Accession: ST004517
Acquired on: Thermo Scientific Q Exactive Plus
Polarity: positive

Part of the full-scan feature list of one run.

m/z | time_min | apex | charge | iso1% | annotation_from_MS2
82.5373 | 0.65 | 1.3e8 | 1 | 0 |
95.0438 | 0.65 | 1.1e7 | - | - |
125.9861 | 0.65 | 7.7e6 | 1 | 9 |
84.9598 | 0.65 | 7.0e6 | - | - |
92.0427 | 0.65 | 6.7e6 | - | - |
92.5411 | 0.65 | 6.6e6 | - | - |
110.0087 | 0.66 | 2.4e8 | 1 | 3 |
151.0353 | 0.66 | 2.0e8 | 1 | 4 |
128.0192 | 0.66 | 1.9e8 | 1 | 9 |
82.5374 | 0.66 | 1.6e8 | 1 | 0 |
82.0141 | 0.66 | 1.3e8 | 1 | 3 |
241.9997 | 0.66 | 8.5e7 | 1 | 24 |
94.0451 | 0.66 | 8.5e7 | 1 | 1 |
91.5424 | 0.66 | 5.4e7 | 1 | 1 |
100.0243 | 0.66 | 4.8e7 | 1 | 2 |
265.0158 | 0.66 | 4.2e7 | 1 | 25 |
223.9892 | 0.66 | 3.4e7 | 1 | 24 |
123.0403 | 0.66 | 3.3e7 | 1 | 4 |
111.0095 | 0.66 | 3.1e7 | 1 | 5 |
83.0377 | 0.66 | 3.0e7 | - | - |
152.0361 | 0.66 | 2.3e7 | 1 | 10 |
169.0459 | 0.66 | 2.0e7 | 1 | 3 |
83.0148 | 0.66 | 1.9e7 | 1 | 5 |
90.5258 | 0.66 | 1.8e7 | - | - |
146.0299 | 0.66 | 1.5e7 | 1 | 3 |
218.9838 | 0.66 | 1.4e7 | 1 | 26 |
83.0390 | 0.66 | 1.3e7 | - | - |
94.5455 | 0.66 | 1.2e7 | - | - |
86.9928 | 0.66 | 1.2e7 | - | - |
200.9730 | 0.66 | 8.8e6 | - | - |
89.1074 | 0.66 | 7.9e6 | - | - | C4H13N2+
139.5273 | 0.66 | 6.7e6 | - | - |
101.0252 | 0.66 | 6.5e6 | 1 | 4 |
239.9668 | 0.66 | 6.3e6 | - | - |
423.9548 | 0.66 | 5.6e6 | - | - |
182.9622 | 0.66 | 4.9e6 | - | - |
86.0966 | 0.68 | 2.9e8 | 1 | 4 |
103.1230 | 0.68 | 9.5e7 | 1 | 4 |
83.5361 | 0.68 | 4.3e7 | - | - |
145.1700 | 0.68 | 2.5e7 | 1 | 6 | C8H21N2+
131.1292 | 0.68 | 1.3e7 | - | - |
99.5312 | 0.68 | 8.3e6 | - | - |
112.0869 | 0.68 | 7.2e6 | - | - |
94.5468 | 0.68 | 7.0e6 | - | - |
149.9529 | 0.68 | 6.9e6 | - | - |
265.1760 | 0.68 | 6.2e6 | 1 | 14 |
143.9969 | 0.68 | 5.9e6 | - | - |
167.0129 | 0.68 | 5.7e6 | - | - |
235.1654 | 0.69 | 6.5e6 | 1 | 9 |
147.1129 | 0.70 | 2.5e8 | 1 | 6 |
130.0863 | 0.70 | 1.2e8 | 1 | 6 |
309.1658 | 0.70 | 4.6e7 | 1 | 13 | fructosyl-lysine, C12H24N2O7 [M+H]+
133.0972 | 0.70 | 4.0e7 | 1 | 5 |
116.0707 | 0.70 | 3.0e7 | 1 | 5 |
188.1759 | 0.70 | 2.8e7 | 1 | 9 | N1-Acetylspermidine, C9H21N3O [M+H]+
163.1079 | 0.70 | 1.6e7 | - | - | 5-hydroxylysine, C6H14N2O3 [M+H]+
146.0813 | 0.70 | 1.1e7 | - | - | C6H12NO3+
186.0819 | 0.70 | 1.0e7 | 2 | 18 |
115.0867 | 0.70 | 6.8e6 | - | - |
129.5762 | 0.70 | 5.5e6 | - | - |
156.0770 | 0.71 | 6.1e7 | 1 | 7 |
110.0714 | 0.71 | 1.0e7 | - | - |
215.0881 | 0.71 | 5.1e6 | - | - |
189.1599 | 0.72 | 8.9e7 | 1 | 9 | Nepsilon,nepsilon,nepsilon-trimethyllysine, C9H20N2O2 [M+H]+
175.1192 | 0.72 | 4.7e7 | 1 | 6 | Arginine, C6H14N4O2 [M+H]+
169.0949 | 0.72 | 5.4e6 | - | - |
124.9228 | 0.74 | 7.8e6 | - | - |
246.1815 | 0.75 | 2.2e7 | 1 | 11 |
287.2444 | 0.75 | 7.3e6 | - | - |
265.1121 | 0.75 | 7.1e6 | - | - |
106.0499 | 0.76 | 3.5e7 | 1 | 3 |
185.0324 | 0.76 | 1.4e7 | - | - |
84.0444 | 0.76 | 1.3e7 | - | - | C4H6NO+
133.0608 | 0.76 | 1.1e7 | - | - |
169.0585 | 0.76 | 6.2e6 | - | - |
88.0394 | 0.76 | 5.7e6 | - | - |
319.1615 | 0.76 | 5.5e6 | 1 | 15 |
90.0550 | 0.77 | 3.4e8 | 1 | 3 |
104.1070 | 0.77 | 2.5e8 | 1 | 9 |
214.0590 | 0.77 | 6.9e7 | 1 | 6 |
147.0766 | 0.77 | 6.8e7 | 1 | 5 | Glutamine, C5H10N2O3 [M+H]+
132.1132 | 0.77 | 5.6e7 | - | - |
134.0449 | 0.77 | 3.5e7 | - | - |
115.0867 | 0.77 | 2.5e7 | - | - |
126.0221 | 0.77 | 1.7e7 | - | - |
198.0850 | 0.77 | 1.5e7 | - | - |
134.1176 | 0.77 | 8.8e6 | - | - |
244.1659 | 0.77 | 8.0e6 | 1 | 11 |
163.9780 | 0.77 | 7.2e6 | - | - |
98.0601 | 0.77 | 5.5e6 | - | - |
224.1131 | 0.77 | 5.1e6 | 1 | 9 |
148.0605 | 0.78 | 8.4e8 | 1 | 6 |
130.0500 | 0.78 | 2.2e8 | 1 | 5 |
176.1031 | 0.78 | 1.5e8 | 1 | 6 | Citrulline, C6H13N3O3 [M+H]+
120.0656 | 0.78 | 9.7e7 | 1 | 4 |
159.0766 | 0.78 | 8.9e7 | 1 | 7 |
219.0269 | 0.78 | 6.9e7 | 1 | 6 |
114.0663 | 0.78 | 4.9e7 | - | - |
102.0551 | 0.78 | 4.4e7 | 1 | 4 |
162.1127 | 0.78 | 3.2e7 | 1 | 7 |
87.0442 | 0.78 | 3.0e7 | - | - |
86.0603 | 0.78 | 2.6e7 | - | - |
209.6187 | 0.78 | 2.4e7 | 2 | 15 |
203.1505 | 0.78 | 2.0e7 | - | - |
229.1299 | 0.78 | 1.8e7 | - | - |
381.0796 | 0.78 | 1.7e7 | 1 | 14 |
436.2405 | 0.78 | 1.4e7 | 1 | 20 |
191.0664 | 0.78 | 1.4e7 | - | - |
253.1298 | 0.78 | 1.2e7 | 1 | 11 |
170.0425 | 0.78 | 9.8e6 | - | - |
186.0165 | 0.78 | 9.6e6 | - | - |
266.1237 | 0.78 | 8.6e6 | - | - |
272.1719 | 0.78 | 8.6e6 | 1 | 10 |
247.1404 | 0.78 | 7.8e6 | - | - |
113.0710 | 0.78 | 7.6e6 | - | - |
105.0740 | 0.78 | 6.5e6 | 1 | 11 |
205.1185 | 0.78 | 5.9e6 | - | - |
252.1081 | 0.78 | 5.7e6 | - | - |
170.0926 | 0.78 | 5.0e6 | - | - |
203.0527 | 0.80 | 7.3e7 | 1 | 6 |
205.0822 | 0.80 | 9.8e6 | - | - |
157.0610 | 0.80 | 9.7e6 | - | - |
490.1768 | 0.80 | 9.7e6 | 1 | 19 |
160.0970 | 0.80 | 9.5e6 | - | - |
235.0927 | 0.80 | 8.2e6 | - | - |
270.1192 | 0.80 | 7.0e6 | - | - |
198.0974 | 0.80 | 6.9e6 | - | - |
434.2249 | 0.80 | 6.6e6 | 1 | 17 |
365.1057 | 0.80 | 6.3e6 | 1 | 17 |
652.2298 | 0.80 | 6.0e6 | 1 | 27 |
543.1321 | 0.80 | 5.7e6 | 1 | 24 |
191.1028 | 0.80 | 5.6e6 | - | - |
146.1177 | 0.81 | 5.4e8 | 1 | 7 | C7H16NO2+
132.0768 | 0.81 | 3.4e8 | 1 | 4 |
161.0923 | 0.81 | 5.0e7 | - | - | C6H13N2O3+
175.0716 | 0.81 | 2.9e7 | - | - |
310.1135 | 0.81 | 2.0e7 | 1 | 11 |
171.0766 | 0.81 | 1.8e7 | - | - |
249.1084 | 0.81 | 1.0e7 | - | - |
276.1193 | 0.81 | 9.5e6 | 1 | 14 |
348.0694 | 0.81 | 8.5e6 | - | - |
422.1061 | 0.81 | 5.2e6 | - | - |
116.0706 | 0.82 | 1.1e9 | 1 | 6 |
204.0869 | 0.82 | 9.8e7 | 1 | 8 | C8H14NO5+
260.0534 | 0.82 | 6.1e7 | - | - |
222.0975 | 0.82 | 5.9e7 | 1 | 9 |
369.1506 | 0.82 | 3.5e7 | 1 | 11 |
186.0762 | 0.82 | 3.3e7 | 1 | 6 | C8H12NO4+
138.0551 | 0.82 | 2.7e7 | 1 | 8 |
244.0794 | 0.82 | 2.2e7 | 1 | 9 |
337.1607 | 0.82 | 1.9e7 | 1 | 14 |
144.0657 | 0.82 | 7.0e6 | - | - |
168.0657 | 0.82 | 5.6e6 | - | - |
255.1453 | 0.82 | 5.0e6 | - | - |
384.1501 | 0.82 | 5.0e6 | - | - |
131.1180 | 0.83 | 9.7e7 | - | - | C6H14N2O [M+H]+
101.0598 | 0.83 | 6.5e7 | - | - |
100.0757 | 0.83 | 4.0e7 | - | - |
114.0915 | 0.83 | 3.1e7 | - | - |
176.0920 | 0.83 | 2.5e7 | - | - |
144.1021 | 0.83 | 2.4e7 | - | - |
339.1763 | 0.83 | 2.3e7 | 1 | 12 |
256.0818 | 0.83 | 1.2e7 | - | - |
112.0506 | 0.83 | 8.2e6 | - | - |
277.1034 | 0.83 | 8.1e6 | - | - |
219.0978 | 0.83 | 8.0e6 | - | - |
244.0929 | 0.83 | 7.3e6 | - | - |
246.1087 | 0.83 | 6.2e6 | - | - |
118.0862 | 0.84 | 8.4e8 | 1 | 6 |
145.1336 | 0.84 | 5.4e8 | 1 | 7 |
141.0659 | 0.84 | 8.9e7 | 1 | 6 |
518.2443 | 0.84 | 5.1e7 | 1 | 22 | C20H40NO14+
160.1334 | 0.84 | 4.3e7 | 1 | 7 |
154.0976 | 0.84 | 4.0e7 | 1 | 8 |
187.1079 | 0.84 | 3.6e7 | 1 | 9 |
130.0864 | 0.84 | 3.1e7 | 1 | 5 |
128.1071 | 0.84 | 3.0e7 | - | - |
217.1187 | 0.84 | 3.0e7 | 1 | 9 |
123.0553 | 0.84 | 2.8e7 | - | - |
173.0923 | 0.84 | 2.4e7 | 1 | 7 |
548.2185 | 0.84 | 1.7e7 | 1 | 21 |
203.1027 | 0.84 | 1.7e7 | 1 | 8 |
230.1866 | 0.84 | 1.6e7 | - | - |
230.1139 | 0.84 | 1.5e7 | - | - |
245.1136 | 0.84 | 1.4e7 | - | - |
231.0979 | 0.84 | 1.4e7 | 1 | 11 |
162.0762 | 0.84 | 1.1e7 | - | - |
244.1296 | 0.84 | 1.1e7 | - | - |
168.1133 | 0.84 | 1.0e7 | - | - |
212.1031 | 0.84 | 9.9e6 | - | - |
139.0503 | 0.84 | 9.7e6 | - | - |
439.1216 | 0.84 | 8.7e6 | - | - |
189.1236 | 0.84 | 8.7e6 | - | - |
219.1343 | 0.84 | 8.3e6 | - | - |
166.0725 | 0.84 | 6.8e6 | - | - |
403.1713 | 0.84 | 6.7e6 | - | - |
233.1135 | 0.84 | 6.3e6 | - | - |
423.1475 | 0.84 | 5.2e6 | - | - |
680.2976 | 0.84 | 4.9e6 | - | - |
229.1550 | 0.85 | 4.6e8 | 1 | 12 |
182.0814 | 0.85 | 1.9e8 | 1 | 10 | C9H12NO3+
150.0586 | 0.85 | 1.1e8 | - | - |
162.0585 | 0.85 | 7.0e7 | 1 | 5 | C6H12NO2S+
159.1494 | 0.85 | 6.6e7 | - | - | C3:0 Cadaverine, C8H18N2O [M+H]+
137.0459 | 0.85 | 6.5e7 | - | - |
245.1499 | 0.85 | 4.1e7 | 1 | 12 | C11H21N2O4+
121.0649 | 0.85 | 4.0e7 | - | - |
86.0966 | 0.85 | 3.6e7 | - | - | C5H12N+
136.0758 | 0.85 | 3.2e7 | - | - | C8H10NO+
241.1549 | 0.85 | 3.1e7 | - | - | C12H21N2O3+
434.1893 | 0.85 | 2.9e7 | - | - |
213.1236 | 0.85 | 2.7e7 | - | - |
247.1292 | 0.85 | 2.3e7 | - | - |
262.1289 | 0.85 | 2.2e7 | - | - |
215.1394 | 0.85 | 1.9e7 | 1 | 9 | C10H19N2O3+
203.0916 | 0.85 | 1.8e7 | 1 | 11 |
274.0924 | 0.85 | 1.6e7 | 1 | 13 |
97.0285 | 0.85 | 1.5e7 | - | - |
175.1080 | 0.85 | 1.3e7 | - | - |
85.0287 | 0.85 | 1.2e7 | - | - |
280.1394 | 0.85 | 1.2e7 | - | - |
173.1400 | 0.85 | 1.1e7 | - | - |
227.1030 | 0.85 | 1.1e7 | - | - |
383.1552 | 0.85 | 1.1e7 | - | - |
418.1922 | 0.85 | 9.8e6 | 1 | 19 |
294.1550 | 0.85 | 9.3e6 | 1 | 14 |
124.0395 | 0.85 | 7.9e6 | - | - |
221.1023 | 0.85 | 7.3e6 | - | - |
185.0811 | 0.85 | 6.6e6 | - | - |
186.0876 | 0.85 | 5.8e6 | - | - |
261.1449 | 0.85 | 5.3e6 | - | - |
203.1393 | 0.85 | 5.3e6 | - | - |
86.0967 | 0.90 | 2.6e8 | 1 | 6 | C5H12N+
279.1343 | 0.90 | 6.1e6 | - | - | tyrosyl-proline, C14H18N2O4 [M+H]+
132.1020 | 0.91 | 8.5e8 | 1 | 0 |
133.1054 | 0.91 | 5.6e7 | 1 | 2 |
532.2602 | 0.91 | 1.1e7 | 1 | 23 | C21H42NO14+
267.1707 | 0.93 | 6.1e6 | 1 | 18 |
120.0810 | 1.00 | 9.8e6 | 1 | 8 |
166.0866 | 1.02 | 1.9e7 | 1 | 10 |
116.0708 | 1.06 | 8.5e6 | - | - |
148.0607 | 1.07 | 7.7e6 | - | - |
118.0863 | 1.27 | 3.0e8 | 1 | 6 |
150.0585 | 1.27 | 2.5e8 | 1 | 5 |
145.1337 | 1.27 | 1.5e8 | 1 | 7 |
162.0585 | 1.27 | 1.2e8 | 1 | 1 |
124.0395 | 1.27 | 8.5e7 | 1 | 6 |
229.1550 | 1.27 | 8.1e7 | 1 | 11 |
133.0319 | 1.27 | 7.0e7 | 1 | 5 | C5H9O2S+
153.0409 | 1.27 | 5.2e7 | 1 | 5 |
130.0500 | 1.27 | 2.6e7 | 1 | 5 |
245.1499 | 1.27 | 2.1e7 | 1 | 10 | C11H21N2O4+
187.1079 | 1.27 | 2.1e7 | 1 | 9 |
217.1187 | 1.27 | 2.1e7 | 1 | 10 | H-thr-pro-oh, C9H16N2O4 [M+H]+
113.0346 | 1.27 | 2.0e7 | 1 | 5 |
550.2165 | 1.27 | 2.0e7 | 1 | 21 |
518.2445 | 1.27 | 1.7e7 | - | - |
104.0529 | 1.27 | 1.5e7 | - | - |
141.0660 | 1.27 | 1.3e7 | 1 | 6 |
203.0916 | 1.27 | 1.2e7 | 1 | 10 | C9H15O5+
274.0924 | 1.27 | 1.2e7 | 1 | 12 |
143.0705 | 1.27 | 1.2e7 | 1 | 7 | C7H11O3+
166.0726 | 1.27 | 1.1e7 | - | - |
130.0864 | 1.27 | 1.1e7 | 1 | 4 |
262.1289 | 1.27 | 9.5e6 | 1 | 11 |
128.1071 | 1.27 | 8.9e6 | 1 | 10 |
85.0287 | 1.27 | 8.8e6 | 1 | 4 |
97.0285 | 1.27 | 8.5e6 | 1 | 5 |
231.0979 | 1.27 | 8.3e6 | 1 | 11 |
280.1394 | 1.27 | 7.3e6 | 1 | 13 |
173.1400 | 1.27 | 6.8e6 | - | - |
138.0493 | 1.27 | 6.6e6 | - | - |
230.1867 | 1.27 | 6.0e6 | - | - |
86.0967 | 1.27 | 5.9e6 | - | - |
247.1292 | 1.27 | 5.7e6 | 1 | 9 |
148.0970 | 1.27 | 5.7e6 | - | - |
537.2039 | 1.27 | 5.4e6 | 1 | 21 |
102.0551 | 1.27 | 5.0e6 | - | - |
173.0923 | 1.27 | 4.9e6 | - | - |
418.1921 | 1.28 | 1.3e7 | 1 | 17 | C15H32NO12+
383.1550 | 1.28 | 7.7e6 | 1 | 17 | C15H27O11+
227.1029 | 1.28 | 7.4e6 | 1 | 10 |
245.1136 | 1.28 | 7.1e6 | 1 | 10 |
213.1236 | 1.34 | 6.9e6 | 1 | 11 |
182.0813 | 1.36 | 2.6e8 | 1 | 10 |
165.0548 | 1.36 | 5.0e7 | 1 | 9 |
136.0758 | 1.36 | 4.4e7 | 1 | 9 | C8H10NO+
166.0865 | 1.36 | 2.3e7 | 1 | 10 | C9H12NO2+
123.0441 | 1.36 | 1.6e7 | 1 | 7 |
582.2395 | 1.36 | 1.3e7 | 1 | 25 |
120.0809 | 1.36 | 1.1e7 | 1 | 8 |
119.0493 | 1.36 | 8.8e6 | 1 | 7 |
147.0442 | 1.36 | 8.2e6 | 1 | 10 |
247.1291 | 1.36 | 5.4e6 | 1 | 11 |
91.0543 | 1.36 | 5.2e6 | 1 | 6 |
159.1494 | 1.40 | 4.3e7 | 1 | 9 | C3:0 Cadaverine, C8H18N2O [M+H]+
132.1020 | 1.48 | 5.9e8 | - | - |
86.0967 | 1.48 | 2.3e8 | 1 | 0 |
87.1000 | 1.48 | 1.4e7 | 1 | 2 |
284.0992 | 1.48 | 5.6e6 | 1 | 10 |
86.0966 | 1.49 | 2.2e8 | 1 | 0 |
118.0863 | 1.49 | 4.9e6 | - | - |
175.1079 | 1.50 | 1.1e7 | 1 | 7 |
121.0649 | 1.52 | 3.2e7 | 1 | 9 |
138.0915 | 1.52 | 9.4e6 | 1 | 8 | C8H12NO+
247.1290 | 1.57 | 1.2e7 | 1 | 11 |
294.1549 | 1.57 | 6.8e6 | 1 | 14 |
86.0604 | 1.57 | 5.1e6 | 1 | 4 |
86.0966 | 1.59 | 2.0e8 | 1 | 0 |
132.1019 | 1.62 | 7.5e8 | 1 | 0 | C6H14NO2+
133.1053 | 1.62 | 5.0e7 | 1 | 2 |
86.0967 | 1.63 | 1.7e8 | 1 | 0 |
127.0504 | 1.66 | 8.2e6 | 1 | 5 |
137.0460 | 1.71 | 6.0e6 | 1 | 5 |
88.0759 | 1.82 | 7.2e6 | - | - | C4H10NO+
88.0758 | 1.90 | 2.9e7 | - | - |
434.1893 | 1.90 | 9.9e6 | 1 | 19 |
88.0759 | 2.03 | 5.0e7 | 1 | 5 |
88.0759 | 2.07 | 5.9e7 | 1 | 0 |
100.0758 | 2.25 | 1.2e7 | - | - |
100.0757 | 2.32 | 7.0e7 | - | - |
114.0915 | 2.40 | 5.0e6 | - | - |
101.0790 | 2.43 | 9.0e6 | - | - |
215.1393 | 2.50 | 5.1e6 | - | - | Valylproline, C10H18N2O3 [M+H]+
114.0914 | 2.51 | 5.1e6 | - | - |
100.0757 | 2.54 | 2.2e8 | - | - |
253.1547 | 2.55 | 9.1e6 | 1 | 17 |
101.0790 | 2.59 | 1.5e7 | 1 | 2 |
100.0757 | 2.60 | 2.8e8 | 1 | 0 |
101.0790 | 2.61 | 1.5e7 | 1 | 2 |
103.0542 | 2.62 | 7.8e6 | - | - |
103.0542 | 2.69 | 1.2e7 | 1 | 9 |
166.0863 | 2.70 | 3.4e8 | 1 | 10 |
120.0807 | 2.70 | 1.7e8 | 1 | 9 |
114.0914 | 2.77 | 6.3e6 | - | - |
114.0914 | 2.84 | 6.7e6 | - | - |
114.0914 | 2.94 | 6.8e6 | - | - |
114.0914 | 3.01 | 7.5e6 | - | - |
100.0758 | 3.14 | 5.9e6 | - | - |
189.1235 | 3.22 | 9.4e6 | 1 | 8 |
114.0914 | 3.27 | 8.7e6 | - | - |
261.1447 | 3.37 | 4.9e6 | 1 | 11 |
195.1228 | 3.38 | 1.4e7 | 1 | 9 |
240.1808 | 3.38 | 1.2e7 | 1 | 10 |
220.1182 | 3.40 | 1.4e7 | 1 | 10 | pantothenic acid, C9H17NO5 [M+H]+
114.0914 | 3.47 | 9.9e6 | - | - |
254.1599 | 3.52 | 5.5e6 | 1 | 10 | C10H24NO6+
114.0914 | 3.56 | 1.1e7 | - | - |
114.0915 | 3.66 | 1.2e7 | - | - |
189.1235 | 3.68 | 5.1e6 | 1 | 8 | C8H17N2O3+
114.0914 | 3.73 | 1.3e7 | - | - |
114.0914 | 3.80 | 1.5e7 | - | - |
105.0700 | 3.84 | 6.4e6 | - | - |
114.0914 | 3.89 | 1.7e7 | - | - |
279.1341 | 3.93 | 7.0e6 | 1 | 14 |
105.0699 | 3.97 | 2.2e7 | 1 | 9 |
122.0965 | 3.97 | 1.2e7 | 1 | 8 |
114.0914 | 3.98 | 1.8e7 | - | - |
187.1442 | 4.06 | 2.1e7 | 1 | 9 |
114.0914 | 4.06 | 2.0e7 | - | - |
114.0914 | 4.17 | 2.2e7 | - | - |
267.1703 | 4.44 | 2.3e7 | 1 | 15 |
239.1490 | 4.47 | 4.8e7 | 1 | 10 | C10H23O6+
284.2068 | 4.47 | 2.2e7 | 1 | 13 |
256.1755 | 4.47 | 1.7e7 | 1 | 10 | C10H22O6 [M+NH4]+
205.0972 | 4.52 | 1.2e8 | 1 | 12 | C11H13N2O2+
188.0706 | 4.52 | 7.6e7 | 1 | 11 |
114.0914 | 4.52 | 2.8e7 | 1 | 7 |
298.1862 | 4.54 | 9.2e6 | 1 | 12 | C12H28NO7+
253.1283 | 4.55 | 8.4e6 | 1 | 10 |
270.1549 | 4.55 | 7.4e6 | 1 | 11 |
229.1549 | 4.56 | 3.6e7 | 1 | 12 |
114.0914 | 4.73 | 2.7e7 | - | - |
207.1495 | 4.81 | 6.0e6 | 1 | 12 | C12H19N2O+
300.2020 | 5.03 | 4.9e7 | 1 | 14 |
283.1754 | 5.03 | 2.8e7 | 1 | 13 |
328.2333 | 5.03 | 1.5e7 | 1 | 15 |
114.0914 | 5.09 | 4.7e7 | - | - |
144.0808 | 5.11 | 4.9e7 | 1 | 10 | C10H10N+
161.1075 | 5.11 | 1.0e7 | 1 | 10 | C10H13N2+
314.1811 | 5.13 | 1.4e7 | 1 | 13 |
342.2125 | 5.13 | 6.6e6 | 1 | 14 |
114.0914 | 5.19 | 4.9e7 | - | - |
114.0914 | 5.26 | 4.9e7 | 1 | 0 |
130.1591 | 5.37 | 1.2e7 | 1 | 8 |
221.1651 | 5.41 | 8.2e6 | 1 | 14 |
407.2389 | 5.46 | 8.4e6 | 1 | 19 |
344.2281 | 5.48 | 6.7e7 | 1 | 15 |
327.2015 | 5.49 | 1.8e7 | 1 | 15 | C14H31O8+
372.2594 | 5.49 | 1.1e7 | 1 | 17 |
474.2597 | 5.59 | 4.0e7 | 1 | 28 |
358.2072 | 5.59 | 1.9e7 | 1 | 14 |
386.2384 | 5.59 | 6.4e6 | 1 | 17 |
263.1392 | 5.60 | 6.1e6 | 1 | 16 |
231.1131 | 5.70 | 7.9e6 | 1 | 14 |
388.2541 | 5.86 | 7.2e7 | 1 | 18 |
371.2278 | 5.86 | 1.4e7 | 1 | 17 | C16H35O9+
416.2854 | 5.86 | 9.6e6 | 1 | 19 |
402.2337 | 5.98 | 1.6e7 | 1 | 18 |
328.1970 | 6.06 | 6.6e6 | 1 | 14 |
